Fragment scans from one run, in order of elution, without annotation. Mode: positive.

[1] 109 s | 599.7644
> 562.2839(8)
> 433.2416(7)
> 416.2226(4)
> 401.1630(4)
> 390.1635(4)
> 373.1371(8)
> 372.1583(4)
> 366.1293(13)
> 362.2031(5)
> 349.1315(3)
> 348.1185(22)
> 345.1783(10)
> 344.1888(6)
> 338.1379(4)
> 320.1264(4)
> 316.1142(6)
> 302.0982(14)
> 272.1241(5)
> 245.0777(4)
> 235.1427(7)
> 234.1424(5)
> 223.1069(7)
> 217.1185(5)
> 215.1369(6)
> 203.0661(10)
> 201.0799(4)
> 187.1088(5)
> 186.0743(4)
> 175.0722(13)
> 173.0590(8)
> 145.0612(5)
> 137.0763(10)
> 136.0746(100)
> 130.0876(4)
> 130.0493(6)
> 129.1010(7)

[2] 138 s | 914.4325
> 914.4320(100)
> 898.4096(6)
> 897.4100(12)
> 896.4220(5)
> 729.3498(4)
> 687.2828(13)
> 686.2855(45)
> 670.2621(11)
> 669.2582(33)
> 668.2742(13)
> 653.2350(6)
> 652.2338(18)
> 651.2452(10)
> 641.2649(5)
> 635.2038(7)
> 634.2211(5)
> 624.2372(4)
> 600.2557(5)
> 599.2534(18)
> 583.2294(6)
> 582.2276(17)
> 581.2417(4)
> 566.2025(4)
> 565.2021(11)
> 548.1728(6)
> 501.2030(6)
> 488.2232(5)
> 471.1932(12)
> 454.1689(7)
> 437.1428(5)
> 426.2369(4)
> 357.1523(7)
> 330.1391(5)
> 316.1857(5)
> 243.1085(8)
> 229.1537(18)

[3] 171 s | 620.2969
> 559.0187(4)
> 558.0164(34)
> 541.0067(11)
> 540.0052(100)
> 478.9907(3)
> 477.9889(33)
> 476.9991(2)
> 475.9929(23)
> 457.9834(5)
> 455.9862(15)
> 415.9718(13)
> 413.9747(14)
> 395.9660(4)
> 393.9712(18)
> 391.9758(3)
> 378.1287(3)
> 373.9607(3)
> 353.9564(6)
> 351.9597(7)
> 349.9644(3)
> 333.9494(3)
> 331.9530(9)
> 291.9377(3)
> 290.9261(3)
> 289.9430(6)
> 269.9329(3)
> 263.1028(5)
> 260.1959(3)
> 235.1075(9)
> 217.0943(3)
> 187.1064(2)
> 147.1107(3)
> 136.0755(3)
> 129.1021(3)
> 121.0843(4)
> 120.0803(36)

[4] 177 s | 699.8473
> 699.8472(43)
> 640.2657(3)
> 634.8020(3)
> 634.3010(3)
> 612.2732(3)
> 540.2440(2)
> 503.2082(2)
> 389.1640(2)
> 357.2504(4)
> 300.1168(3)
> 253.0929(3)
> 230.1574(13)
> 229.1544(100)
> 189.0866(4)
> 161.0906(3)
> 129.1017(25)
> 110.0720(4)
> 84.0818(2)
> 70.0673(2)

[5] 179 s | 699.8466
> 699.8458(45)
> 691.3380(2)
> 668.3293(3)
> 640.2686(4)
> 634.3007(4)
> 612.2685(4)
> 579.8221(2)
> 498.2913(3)
> 427.1621(3)
> 389.1685(3)
> 367.1383(2)
> 357.2480(5)
> 318.1308(4)
> 300.1222(4)
> 272.0867(2)
> 253.0952(2)
> 244.0936(2)
> 230.1574(15)
> 229.1545(100)
> 228.1330(2)
> 215.1385(4)
> 201.1222(5)
> 189.0876(5)
> 187.1071(2)
> 185.1260(4)
> 173.1275(3)
> 171.1138(3)
> 171.0775(3)
> 161.0909(4)
> 157.1335(2)
> 136.0749(3)
> 129.1013(26)
> 110.0718(4)
> 86.0965(2)
> 84.0803(3)
> 70.0659(2)

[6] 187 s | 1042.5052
> 1042.5051(48)
> 830.3782(9)
> 829.3762(42)
> 828.3732(100)
> 811.3632(3)
> 810.3636(9)
> 801.3813(3)
> 800.3779(8)
> 730.3090(5)
> 729.3055(18)
> 711.2935(2)
> 658.2690(2)
> 642.3108(2)
> 615.2608(3)
> 583.2702(2)
> 562.2180(7)
> 561.2147(26)
> 544.2062(3)
> 543.2045(9)
> 533.2203(3)
> 525.1942(3)
> 483.2993(9)
> 482.2974(36)
> 474.1816(2)
> 454.2297(5)
> 432.1714(2)
> 414.1644(2)
> 387.1502(2)
> 375.1497(4)
> 355.1978(3)
> 314.2061(2)
> 268.1648(13)
> 240.1702(3)
> 215.1387(13)
> 169.0968(4)

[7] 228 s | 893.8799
> 516.2981(5)
> 499.2923(9)
> 498.2894(28)
> 482.2798(3)
> 481.2818(12)
> 480.2778(40)
> 464.2682(9)
> 463.2703(28)
> 462.2673(100)
> 338.2568(4)
> 337.2529(16)
> 319.2415(3)

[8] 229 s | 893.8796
> 516.3003(4)
> 500.2894(2)
> 499.2914(7)
> 498.2885(26)
> 482.2799(3)
> 481.2813(11)
> 480.2783(40)
> 464.2697(7)
> 463.2713(30)
> 462.2673(100)
> 338.2561(5)
> 337.2524(16)
> 319.2408(2)

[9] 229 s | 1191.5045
> 1113.5526(3)
> 1112.5519(6)
> 1111.5472(8)
> 1093.5328(3)
> 1033.5925(3)
> 1032.5951(6)
> 1031.5886(11)
> 1015.5832(4)
> 1014.5833(7)
> 1013.5816(13)
> 995.5686(3)
> 517.3019(4)
> 516.2985(14)
> 500.2910(4)
> 499.2915(20)
> 498.2886(69)
> 482.2789(5)
> 481.2817(19)
> 480.2781(71)
> 464.2691(7)
> 463.2698(28)
> 462.2669(100)
> 338.2572(2)
> 337.2527(9)

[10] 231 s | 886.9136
> 863.3979(2)
> 862.3973(7)
> 845.3754(2)
> 844.3860(3)
> 700.3821(3)
> 520.2636(2)
> 500.2308(2)
> 499.2914(3)
> 498.2894(14)
> 482.2705(3)
> 481.2853(6)
> 480.2784(24)
> 478.1958(3)
> 465.2663(3)
> 464.2685(9)
> 463.2711(37)
> 462.2664(100)
> 385.2044(3)
> 367.2011(2)
> 352.1495(2)
> 338.2518(5)
> 337.2522(29)
> 320.2460(2)
> 319.2424(6)
> 263.1377(5)
> 229.1524(4)
> 227.1427(3)
> 216.0957(3)
> 208.0654(3)
> 203.1025(18)
> 159.0931(2)
> 126.0210(5)
> 70.0664(2)

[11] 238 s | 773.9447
> 771.4360(3)
> 770.4330(4)
> 598.2311(2)
> 546.2971(3)
> 516.2977(5)
> 499.2931(3)
> 498.2907(17)
> 482.2802(10)
> 481.2783(26)
> 480.2772(100)
> 464.2662(5)
> 463.2716(13)
> 462.2663(62)
> 450.2678(6)
> 399.2291(3)
> 373.2735(5)
> 360.1925(6)
> 356.2661(4)
> 355.2642(16)
> 338.2552(7)
> 337.2536(25)
> 319.2435(4)
> 300.1537(3)
> 233.1615(3)
> 229.1538(11)
> 227.1781(3)
> 227.1439(3)
> 219.1470(4)
> 215.1346(4)
> 208.0618(5)
> 187.1133(3)
> 180.1023(3)
> 161.1326(3)
> 159.1167(4)
> 126.0214(30)
> 120.0800(10)

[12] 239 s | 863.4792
> 860.4792(6)
> 793.3978(6)
> 792.3970(12)
> 672.8744(8)
> 672.3649(7)
> 662.3552(4)
> 616.3216(7)
> 615.8219(12)
> 604.2673(4)
> 560.2927(4)
> 559.7806(9)
> 559.2883(13)
> 552.3409(5)
> 510.2512(5)
> 509.7468(6)
> 502.2633(4)
> 501.2407(5)
> 496.2932(4)
> 481.2805(12)
> 480.2772(34)
> 462.2667(15)
> 384.2330(4)
> 383.2274(13)
> 355.2602(4)
> 346.1715(12)
> 337.2540(5)
> 326.1682(9)
> 310.2117(5)
> 229.1538(6)
> 227.1002(6)
> 223.1547(4)
> 221.1523(8)
> 188.1109(9)
> 187.1075(100)
> 169.1333(8)
> 126.0217(5)

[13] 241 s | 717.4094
> 717.4185(7)
> 505.2660(4)
> 490.2741(7)
> 489.2715(21)
> 487.2509(2)
> 480.2771(4)
> 462.2750(6)
> 461.2741(8)
> 390.2015(3)
> 376.1886(5)
> 374.1710(2)
> 361.2323(6)
> 360.2277(20)
> 358.1973(6)
> 342.2081(2)
> 340.1881(6)
> 337.2560(2)
> 315.2055(4)
> 278.1178(3)
> 277.1186(20)
> 249.1239(5)
> 247.1449(4)
> 230.1570(11)
> 229.1543(100)
> 214.1633(6)
> 213.1593(49)
> 209.0921(5)
> 186.1649(4)
> 185.1640(24)
> 132.1014(9)
> 126.0201(3)
> 120.0811(13)
> 86.0971(3)
> 70.0659(2)

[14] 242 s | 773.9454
> 499.2916(3)
> 498.2867(13)
> 482.2798(9)
> 481.2817(28)
> 480.2778(100)
> 464.2670(5)
> 463.2711(14)
> 462.2672(49)
> 450.2696(3)
> 373.2756(3)
> 356.2675(5)
> 355.2623(16)
> 338.2579(4)
> 337.2519(18)
> 319.2416(4)
> 208.0641(3)
> 173.1308(2)
> 161.1317(3)
> 159.1169(4)
> 126.0215(34)

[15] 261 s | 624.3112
> 622.0292(100)
> 558.0172(4)
> 540.0060(11)
> 477.9888(4)
> 475.9935(2)
> 455.9876(2)
> 393.9711(2)

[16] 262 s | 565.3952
> 565.3971(100)
> 554.2503(4)
> 547.3761(4)
> 543.1905(6)
> 525.1859(7)
> 494.3452(4)
> 466.2922(4)
> 446.2381(4)
> 445.2278(7)
> 427.2204(8)
> 337.2563(7)
> 247.0809(4)
> 213.1222(3)
> 180.1016(13)
> 159.1192(5)
> 158.0915(5)
> 135.1183(4)
> 123.0773(4)
> 120.0800(6)
> 116.0697(4)

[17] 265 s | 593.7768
> 591.3123(15)
> 574.2538(4)
> 573.2628(10)
> 572.2586(21)
> 555.2458(7)
> 554.2439(18)
> 480.2849(4)
> 469.2603(4)
> 468.2085(7)
> 467.2387(6)
> 466.2347(6)
> 463.2668(5)
> 462.2666(11)
> 435.1899(8)
> 345.1728(4)
> 344.1691(29)
> 343.1647(100)
> 342.1544(3)
> 337.2526(12)
> 303.1638(4)
> 299.1421(4)
> 279.1696(4)
> 229.1526(7)
> 227.1425(3)
> 201.1268(6)
> 199.1447(5)
> 180.0997(10)
> 173.1275(9)
> 166.0871(5)
> 159.1125(3)
> 159.0911(4)
> 155.1073(3)
> 133.0840(5)
> 120.0806(14)
> 86.0990(5)

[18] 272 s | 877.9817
> 620.3525(6)
> 527.1961(11)
> 464.2884(6)
> 413.2751(8)
> 389.1937(6)
> 374.2757(26)
> 373.2736(87)
> 372.1841(6)
> 371.2597(12)
> 357.2478(6)
> 356.2653(19)
> 355.2622(100)
> 337.2502(8)
> 313.2263(5)
> 304.1707(5)
> 291.1976(9)
> 286.1788(6)
> 271.0934(5)
> 229.1567(11)

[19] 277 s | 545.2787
> 543.3312(6)
> 431.3057(5)
> 430.3016(37)
> 429.2999(100)
> 429.2389(3)
> 415.3182(3)
> 412.2977(12)
> 411.2885(41)
> 393.2779(11)
> 379.2950(3)
> 376.2632(2)
> 375.2658(4)
> 317.2126(4)
> 315.1759(2)
> 311.1969(3)
> 297.2198(3)
> 285.1849(3)
> 272.1227(2)
> 269.1861(3)
> 257.1891(3)
> 253.1946(5)
> 251.1763(2)
> 239.1855(2)
> 229.1573(4)
> 225.1632(3)
> 197.1344(3)
> 180.0995(2)
> 171.1152(3)
> 159.1116(3)
> 147.1168(3)
> 145.1023(4)
> 137.0614(3)
> 121.1015(4)
> 115.0380(2)
> 109.0994(3)
> 107.0863(3)

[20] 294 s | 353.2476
> 353.2446(67)
> 335.2388(34)
> 317.2263(44)
> 311.2000(16)
> 297.1852(54)
> 285.1838(33)
> 271.1686(50)
> 253.1602(33)
> 249.1620(20)
> 245.1531(78)
> 243.1366(39)
> 237.1620(23)
> 235.1465(85)
> 227.1422(42)
> 225.1622(67)
> 223.1482(19)
> 211.1467(22)
> 210.1361(19)
> 209.1317(74)
> 199.1481(50)
> 197.1307(32)
> 196.1242(34)
> 185.1318(57)
> 184.1212(20)
> 183.1158(83)
> 171.1161(51)
> 170.1086(31)
> 169.1010(54)
> 157.1012(86)
> 155.0848(24)
> 146.1043(17)
> 145.1008(100)
> 144.0901(19)
> 143.0850(90)
> 131.0850(23)
> 119.0858(17)

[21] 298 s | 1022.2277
> 818.5840(3)
> 817.5830(5)
> 393.2895(3)
> 392.2878(18)
> 391.2844(68)
> 375.2796(4)
> 374.2780(25)
> 373.2737(100)
> 357.2704(2)
> 356.2666(18)
> 355.2632(65)
> 337.2519(7)

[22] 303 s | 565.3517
> 565.3505(100)
> 563.4095(18)
> 563.3522(28)
> 563.3190(24)
> 562.3210(8)
> 547.3100(6)
> 545.3403(6)
> 526.2988(8)
> 506.2768(7)
> 441.3387(13)
> 440.3373(64)
> 439.3537(10)
> 386.2330(8)
> 315.2535(13)
> 309.2034(7)
> 293.2117(6)
> 257.1667(5)
> 161.1308(5)
> 148.0033(18)
> 126.0228(32)
> 125.0952(5)
> 120.0836(6)
> 85.0246(7)

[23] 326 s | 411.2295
> 409.2558(15)
> 355.2682(6)
> 287.1453(16)
> 286.1436(100)
> 254.1156(5)
> 226.1225(3)
> 220.0406(3)
> 213.1618(5)
> 197.1207(4)
> 160.0039(5)
> 159.1184(4)
> 147.1168(6)
> 145.0995(4)
> 143.0865(3)
> 135.1165(4)
> 133.1006(3)
> 121.1006(4)
> 119.0853(3)
> 105.0697(4)
> 95.0849(3)

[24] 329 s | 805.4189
> 805.4163(25)
> 701.3867(2)
> 700.3788(9)
> 699.3745(23)
> 669.3344(5)
> 668.3337(11)
> 594.3312(5)
> 593.3328(11)
> 592.3200(13)
> 591.3163(34)
> 575.2961(5)
> 574.2922(14)
> 562.2878(3)
> 470.2498(4)
> 469.2538(22)
> 468.2494(77)
> 467.2429(3)
> 466.2295(3)
> 438.2154(2)
> 437.2051(5)
> 415.2800(3)
> 414.2686(3)
> 413.2647(8)
> 409.2125(5)
> 402.2293(3)
> 344.1726(7)
> 343.1654(10)
> 304.1722(18)
> 303.1702(100)
> 289.1783(4)
> 277.2148(3)
> 272.1282(18)
> 181.1057(2)
> 180.1015(19)
> 151.0758(4)

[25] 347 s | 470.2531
> 298.2368(17)
> 286.2441(23)
> 285.2424(100)
> 252.2354(5)
> 201.1626(6)
> 184.0729(22)
> 175.1090(5)
> 173.0190(16)
> 155.0090(11)
> 149.0937(5)
> 147.1188(6)
> 135.0767(6)
> 123.0792(6)
> 105.0702(5)
> 98.9834(14)
> 88.0381(8)
> 85.1033(6)

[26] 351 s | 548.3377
> 548.3391(6)
> 546.3431(4)
> 474.3129(5)
> 473.3047(13)
> 419.2862(3)
> 402.2694(10)
> 301.2290(3)
> 300.2464(6)
> 299.2393(30)
> 281.2327(3)
> 179.0489(8)
> 170.0296(4)
> 164.0201(5)
> 163.0235(5)
> 162.0219(100)
> 147.1169(4)
> 145.0602(5)
> 144.0114(29)
> 142.0292(3)
> 129.0620(3)
> 121.1031(4)
> 116.0172(16)
> 111.1225(4)
> 83.0869(4)

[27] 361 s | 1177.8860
> 786.5972(4)
> 785.5934(9)
> 376.2933(4)
> 375.2893(16)
> 359.2857(3)
> 358.2825(26)
> 357.2790(100)
> 339.2683(4)

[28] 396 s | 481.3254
> 481.3277(4)
> 341.2908(3)
> 340.2925(20)
> 339.2895(100)
> 309.2984(4)
> 308.2932(13)
> 265.2517(5)
> 216.0609(3)
> 173.0212(3)
> 155.0112(3)
> 149.0957(3)
> 135.1168(2)
> 95.0854(2)

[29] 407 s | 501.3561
> 501.3575(100)
> 499.3733(9)
> 499.3371(13)
> 467.2968(5)

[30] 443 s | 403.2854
> 329.1981(19)
> 311.1883(23)
> 293.1860(6)
> 205.1218(7)
> 191.1082(11)
> 152.0797(5)
> 151.0755(100)

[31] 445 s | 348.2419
> 331.2070(3)
> 330.2031(14)
> 329.2006(68)
> 315.1842(4)
> 312.1909(18)
> 311.2516(3)
> 311.1890(100)
> 293.1786(17)
> 237.2198(5)
> 230.1341(4)
> 223.0479(16)
> 193.1174(3)
> 167.0209(14)
> 149.1334(3)
> 149.0111(26)
> 135.1159(5)
> 131.0011(19)
> 121.1008(3)
> 121.0336(4)
> 112.0278(11)
> 107.0872(3)
> 95.0861(4)
> 83.0856(2)
> 69.0727(2)

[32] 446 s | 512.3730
> 385.2220(3)
> 367.2137(3)
> 348.7444(11)
> 348.2408(30)
> 342.3067(21)
> 341.3053(100)
> 330.2026(3)
> 329.1997(14)
> 312.1935(5)
> 311.2584(3)
> 311.1891(19)
> 293.1831(2)
> 285.2824(3)
> 267.2673(3)
> 247.0571(2)
> 230.1347(11)
> 223.0495(8)
> 193.1153(7)
> 173.0204(5)
> 155.0107(8)
> 149.1318(3)
> 149.0097(3)
> 131.0028(4)
> 121.0332(3)
> 112.0278(5)
> 98.9840(6)
> 97.1020(3)
> 95.0856(3)
> 83.0871(3)
> 71.0860(3)

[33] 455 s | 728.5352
> 378.2693(15)
> 377.2662(100)
> 375.7646(3)
> 375.2607(11)
> 374.7593(41)
> 374.2580(79)
> 337.2048(8)
> 263.2367(3)
> 243.1425(18)
> 206.1241(12)
> 197.1195(7)
> 149.0112(3)

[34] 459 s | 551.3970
> 394.2362(2)
> 393.2315(6)
> 376.2570(2)
> 375.2608(14)
> 374.7596(52)
> 374.2577(100)
> 356.2192(2)
> 355.2155(11)
> 339.2093(2)
> 338.2074(13)
> 337.2742(7)
> 337.2048(67)
> 320.1958(2)
> 319.1936(13)
> 263.2365(8)
> 243.1426(16)
> 223.0479(3)
> 206.1243(28)
> 197.1194(31)
> 167.0223(9)
> 149.0115(20)
> 137.1324(2)
> 131.0006(13)
> 123.1166(3)
> 112.0290(2)
> 109.1008(3)
> 95.0864(5)

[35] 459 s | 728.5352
> 393.2313(2)
> 378.2697(11)
> 377.2663(70)
> 376.2559(2)
> 375.7617(3)
> 375.2609(13)
> 374.7597(50)
> 374.2579(100)
> 337.2050(9)
> 243.1428(6)
> 206.1246(7)
> 197.1195(7)

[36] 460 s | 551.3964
> 393.2327(6)
> 375.7608(3)
> 375.2595(14)
> 374.7595(49)
> 374.2585(100)
> 356.2184(2)
> 355.2160(12)
> 338.2077(16)
> 337.2729(7)
> 337.2056(73)
> 320.1964(3)
> 319.1938(15)
> 263.2373(9)
> 245.2223(2)
> 243.1429(13)
> 223.0474(4)
> 206.1241(35)
> 197.1195(28)
> 167.0228(10)
> 161.1317(3)
> 149.0112(21)
> 137.1321(2)
> 131.0013(16)
> 123.1165(5)
> 121.1004(2)
> 112.0282(3)
> 109.1026(4)
> 95.0855(3)
> 81.0702(3)

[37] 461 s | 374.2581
> 356.2174(2)
> 355.2149(15)
> 341.1954(2)
> 339.2098(2)
> 338.2084(21)
> 337.2734(3)
> 337.2047(100)
> 320.1970(5)
> 319.1942(21)
> 263.2358(7)
> 245.2286(2)
> 223.0513(2)
> 206.1287(3)
> 197.1209(10)
> 175.1458(2)
> 167.0231(16)
> 163.1471(2)
> 149.0115(29)
> 147.1184(6)
> 137.1298(2)
> 135.1139(2)
> 133.1010(3)
> 131.0009(22)
> 123.1156(6)
> 121.1024(3)
> 112.0285(2)
> 109.0996(6)
> 107.0853(2)
> 95.0853(11)
> 81.0707(8)
> 67.0543(4)

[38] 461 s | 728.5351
> 378.2698(15)
> 377.2661(100)
> 375.2600(4)
> 374.7594(15)
> 374.3007(4)
> 374.2580(29)
> 337.2043(4)
> 243.1431(2)
> 206.1250(2)
> 197.1184(2)

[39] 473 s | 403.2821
> 403.2822(100)
> 331.2298(4)
> 330.2062(3)
> 329.2005(10)
> 311.2946(6)
> 311.1894(16)
> 298.2607(4)
> 166.0883(4)
> 139.1092(4)
> 120.0818(7)

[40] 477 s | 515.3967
> 513.3546(5)
> 406.2585(5)
> 405.2517(12)
> 388.2423(8)
> 387.2424(32)
> 369.2357(3)
> 351.7663(3)
> 351.2592(10)
> 350.7601(51)
> 350.2574(100)
> 349.2256(6)
> 332.2166(12)
> 331.2154(53)
> 314.2035(4)
> 313.2737(9)
> 313.2055(24)
> 295.1953(5)
> 240.1481(15)
> 239.2381(3)
> 232.1461(4)
> 231.1422(59)
> 223.0487(34)
> 212.1348(3)
> 203.1306(4)
> 167.0217(9)
> 149.0107(17)
> 130.9995(6)
> 121.0328(6)
> 112.0283(27)
> 109.1033(2)

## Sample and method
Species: Mus musculus
MS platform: impact
Method: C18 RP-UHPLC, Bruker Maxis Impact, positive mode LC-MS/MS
